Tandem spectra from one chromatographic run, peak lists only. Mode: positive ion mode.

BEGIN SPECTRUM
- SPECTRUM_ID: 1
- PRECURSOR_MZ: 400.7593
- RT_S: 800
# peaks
ion at 369.6637, 25; ion at 368.3593, 28; ion at 355.1942, 76; ion at 353.1766, 41; ion at 351.1725, 29
ion at 347.1953, 28; ion at 337.1778, 53; ion at 336.1638, 49; ion at 335.1672, 100; ion at 334.1628, 26
ion at 333.1520, 45; ion at 332.0349, 32; ion at 330.0292, 41; ion at 312.0212, 54; ion at 311.0436, 23
ion at 283.1222, 26; ion at 270.9605, 33; ion at 255.0748, 28; ion at 214.9372, 24; ion at 213.9531, 33
ion at 195.0714, 29; ion at 184.0732, 62; ion at 174.9866, 26; ion at 151.0718, 27; ion at 125.0015, 54
ion at 123.0795, 26; ion at 111.0426, 36; ion at 86.0956, 57
END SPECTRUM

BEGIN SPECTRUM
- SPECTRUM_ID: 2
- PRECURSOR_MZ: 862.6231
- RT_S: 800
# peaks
ion at 846.6337, 10; ion at 845.6050, 13; ion at 844.6265, 18; ion at 810.5298, 5; ion at 773.4915, 5
ion at 736.4006, 7; ion at 605.5455, 21; ion at 604.5411, 11; ion at 603.5321, 36; ion at 602.5154, 5
ion at 601.5215, 7; ion at 523.5230, 6; ion at 522.5088, 11; ion at 521.5083, 37; ion at 520.5054, 100
ion at 504.3375, 5; ion at 503.4950, 7; ion at 502.4958, 16; ion at 492.3709, 5; ion at 490.4930, 9
ion at 464.3510, 5; ion at 337.2856, 5; ion at 282.2784, 8; ion at 265.2683, 17; ion at 264.2665, 76
ion at 263.2362, 5; ion at 252.2642, 10; ion at 184.0718, 56
END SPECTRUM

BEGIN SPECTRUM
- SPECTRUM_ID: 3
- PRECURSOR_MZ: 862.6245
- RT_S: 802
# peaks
ion at 846.6085, 6; ion at 845.6165, 14; ion at 844.6121, 23; ion at 629.5349, 6; ion at 606.5506, 10
ion at 605.5524, 27; ion at 604.5356, 15; ion at 603.5319, 37; ion at 601.5199, 15; ion at 564.6140, 6
ion at 556.7325, 6; ion at 540.5353, 17; ion at 522.5236, 11; ion at 521.5107, 61; ion at 520.5059, 100
ion at 504.5041, 9; ion at 503.5027, 9; ion at 502.5033, 19; ion at 353.1850, 6; ion at 282.2772, 12
ion at 265.2722, 17; ion at 264.2998, 10; ion at 264.2679, 96; ion at 253.2690, 8; ion at 252.2630, 17
ion at 184.0733, 52; ion at 168.0704, 6; ion at 136.0785, 7
END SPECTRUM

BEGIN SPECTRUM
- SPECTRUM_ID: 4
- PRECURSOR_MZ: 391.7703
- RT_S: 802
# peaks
ion at 370.7585, 13; ion at 370.2551, 14; ion at 362.2590, 9; ion at 357.2317, 12; ion at 355.2122, 15
ion at 340.2164, 9; ion at 339.2182, 35; ion at 338.2061, 14; ion at 337.2045, 100; ion at 331.2176, 32
ion at 329.1701, 8; ion at 321.2044, 23; ion at 319.1928, 19; ion at 313.2054, 18; ion at 283.6895, 9
ion at 261.1578, 8; ion at 258.0784, 8; ion at 228.9880, 7; ion at 216.9806, 13; ion at 188.9310, 7
ion at 184.0745, 11; ion at 162.9459, 18; ion at 154.9475, 9; ion at 149.0192, 7; ion at 147.1143, 8
ion at 129.1008, 8; ion at 123.1134, 9; ion at 86.0926, 8
END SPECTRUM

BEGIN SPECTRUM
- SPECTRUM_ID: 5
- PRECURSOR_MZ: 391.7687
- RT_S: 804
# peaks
ion at 389.2516, 8; ion at 378.2148, 9; ion at 370.2465, 8; ion at 359.2455, 11; ion at 357.2296, 37
ion at 355.2204, 19; ion at 349.2282, 10; ion at 339.2158, 35; ion at 338.2736, 11; ion at 338.2053, 12
ion at 337.3895, 11; ion at 337.2034, 100; ion at 335.1608, 10; ion at 333.1343, 8; ion at 331.2142, 36
ion at 330.1305, 8; ion at 326.3470, 9; ion at 321.2076, 16; ion at 319.1888, 15; ion at 315.0730, 9
ion at 258.0418, 9; ion at 246.9172, 8; ion at 230.0325, 8; ion at 216.9837, 9; ion at 202.1160, 8
ion at 184.0768, 12; ion at 180.9584, 11; ion at 95.0883, 9
END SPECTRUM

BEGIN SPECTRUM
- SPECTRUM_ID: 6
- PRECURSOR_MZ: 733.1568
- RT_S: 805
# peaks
ion at 733.1541, 34; ion at 731.6028, 13; ion at 592.5760, 4; ion at 591.5642, 9; ion at 590.5560, 6
ion at 589.5529, 8; ion at 392.2906, 11; ion at 340.2881, 6; ion at 339.2866, 22; ion at 338.2744, 6
ion at 184.0722, 100
END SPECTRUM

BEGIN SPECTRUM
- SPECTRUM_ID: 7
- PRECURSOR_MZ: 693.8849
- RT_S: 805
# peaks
ion at 693.8815, 100; ion at 691.7774, 5; ion at 691.5638, 8; ion at 690.6307, 4; ion at 690.3902, 4
ion at 689.5609, 3; ion at 688.6942, 7; ion at 688.3483, 4; ion at 667.3527, 4; ion at 666.3575, 4
ion at 665.3494, 15; ion at 665.1801, 7; ion at 632.2858, 3; ion at 629.3413, 12; ion at 574.1274, 4
ion at 533.2689, 4; ion at 466.7760, 7; ion at 466.2773, 11; ion at 351.1932, 4; ion at 264.2664, 3
ion at 261.1567, 3; ion at 239.1088, 4; ion at 185.0854, 6; ion at 184.0725, 16; ion at 159.0749, 11
ion at 138.0587, 4; ion at 120.0789, 5; ion at 113.0732, 3
END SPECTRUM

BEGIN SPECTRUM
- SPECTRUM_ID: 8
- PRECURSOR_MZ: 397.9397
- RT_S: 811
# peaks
ion at 388.1728, 15; ion at 381.1785, 13; ion at 377.1967, 14; ion at 363.8571, 10; ion at 361.2099, 10
ion at 358.6601, 10; ion at 355.1902, 17; ion at 345.2031, 12; ion at 339.8331, 11; ion at 336.1764, 10
ion at 335.1627, 50; ion at 333.1617, 12; ion at 331.2165, 11; ion at 326.1366, 10; ion at 315.8260, 10
ion at 284.1332, 11; ion at 250.0873, 11; ion at 231.1257, 20; ion at 225.1006, 20; ion at 224.1115, 14
ion at 213.9590, 17; ion at 166.0878, 19; ion at 124.9962, 12; ion at 120.0824, 81; ion at 113.0755, 16
ion at 110.0714, 100; ion at 103.0537, 10; ion at 83.0875, 10
END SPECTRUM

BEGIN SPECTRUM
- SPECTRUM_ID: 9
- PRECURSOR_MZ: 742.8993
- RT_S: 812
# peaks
ion at 742.8931, 11; ion at 740.4968, 4; ion at 738.3980, 4; ion at 720.0545, 5; ion at 719.7105, 7
ion at 719.5532, 8; ion at 719.3769, 5; ion at 702.4104, 5; ion at 606.5642, 4; ion at 605.5471, 30
ion at 603.8229, 5; ion at 603.5336, 12; ion at 263.1382, 4; ion at 235.1055, 5; ion at 185.0808, 6
ion at 184.0726, 100; ion at 159.0798, 6; ion at 136.0734, 5; ion at 132.0818, 5; ion at 120.0814, 7
ion at 113.0714, 6
END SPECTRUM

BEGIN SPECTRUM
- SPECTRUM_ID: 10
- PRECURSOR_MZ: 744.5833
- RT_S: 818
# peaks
ion at 722.7820, 6; ion at 719.7080, 12; ion at 699.4003, 7; ion at 695.7931, 7; ion at 695.4181, 7
ion at 657.5699, 9; ion at 655.6861, 9; ion at 629.5408, 7; ion at 628.8815, 7; ion at 605.5466, 20
ion at 571.3585, 6; ion at 569.8162, 8; ion at 557.1948, 5; ion at 552.3412, 6; ion at 522.8660, 8
ion at 503.3537, 7; ion at 490.3831, 7; ion at 475.2888, 8; ion at 431.2871, 6; ion at 431.2056, 6
ion at 402.8849, 8; ion at 314.1634, 8; ion at 262.1243, 6; ion at 217.1311, 11; ion at 203.1040, 6
ion at 184.0725, 100; ion at 120.0840, 6; ion at 111.0784, 6
END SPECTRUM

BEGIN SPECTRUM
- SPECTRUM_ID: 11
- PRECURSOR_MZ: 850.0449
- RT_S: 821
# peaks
ion at 850.0461, 19; ion at 808.9955, 32; ion at 808.0036, 100; ion at 728.7413, 6; ion at 719.6528, 8
ion at 714.1265, 6; ion at 713.8431, 8; ion at 704.5247, 6; ion at 704.3054, 6; ion at 698.9006, 7
ion at 692.2643, 6; ion at 638.3611, 7; ion at 611.8516, 11; ion at 590.8866, 7; ion at 526.5829, 7
ion at 485.2797, 8; ion at 428.2626, 7; ion at 390.9243, 8; ion at 365.9623, 9; ion at 342.9304, 6
ion at 339.2852, 6; ion at 284.9300, 6; ion at 232.1249, 7; ion at 219.1259, 7; ion at 190.0554, 12
ion at 166.0874, 8; ion at 153.0117, 6; ion at 131.0799, 6
END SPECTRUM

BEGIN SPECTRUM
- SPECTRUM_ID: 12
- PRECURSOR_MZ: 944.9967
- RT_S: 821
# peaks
ion at 940.8029, 45; ion at 911.5552, 46; ion at 875.4053, 62; ion at 810.7095, 83; ion at 796.3094, 48
ion at 793.6892, 54; ion at 783.8492, 57; ion at 774.7864, 70; ion at 762.7363, 62; ion at 760.8183, 73
ion at 727.1205, 72; ion at 719.1472, 50; ion at 692.3860, 57; ion at 688.8649, 68; ion at 643.9440, 60
ion at 573.7834, 55; ion at 557.2065, 45; ion at 372.0693, 100; ion at 325.2053, 50; ion at 229.1264, 56
ion at 213.1194, 70; ion at 133.0241, 72
END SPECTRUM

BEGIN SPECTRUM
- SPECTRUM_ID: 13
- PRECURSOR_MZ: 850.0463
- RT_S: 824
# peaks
ion at 850.0462, 16; ion at 843.6555, 5; ion at 820.9056, 7; ion at 809.0073, 13; ion at 808.1141, 6
ion at 808.0054, 100; ion at 807.9095, 7; ion at 807.8352, 8; ion at 804.7357, 8; ion at 790.7547, 6
ion at 701.0239, 8; ion at 697.7993, 7; ion at 669.1731, 6; ion at 642.2825, 5; ion at 641.8032, 9
ion at 630.5951, 6; ion at 609.3237, 7; ion at 594.8832, 5; ion at 580.8063, 8; ion at 565.2382, 6
ion at 392.2271, 5; ion at 378.1984, 6; ion at 376.8130, 7; ion at 244.0905, 7; ion at 198.0786, 6
ion at 183.0560, 6; ion at 135.0072, 8; ion at 110.0749, 8
END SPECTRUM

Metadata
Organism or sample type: Homo sapiens
MS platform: maXis
Preparation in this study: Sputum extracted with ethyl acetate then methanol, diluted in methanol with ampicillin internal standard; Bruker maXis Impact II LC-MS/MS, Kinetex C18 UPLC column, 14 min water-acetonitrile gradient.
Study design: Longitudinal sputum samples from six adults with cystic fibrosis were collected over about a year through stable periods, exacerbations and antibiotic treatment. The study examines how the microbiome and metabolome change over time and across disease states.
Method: Bruker maXis Impact II, C18 reversed-phase LC-MS/MS
Extract: ethyl acetate and methanol
Material: sputum
Clinical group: cystic fibrosis
Study: Longitudinal CF Sputum Samples
Tags: Cystic Fibrosis
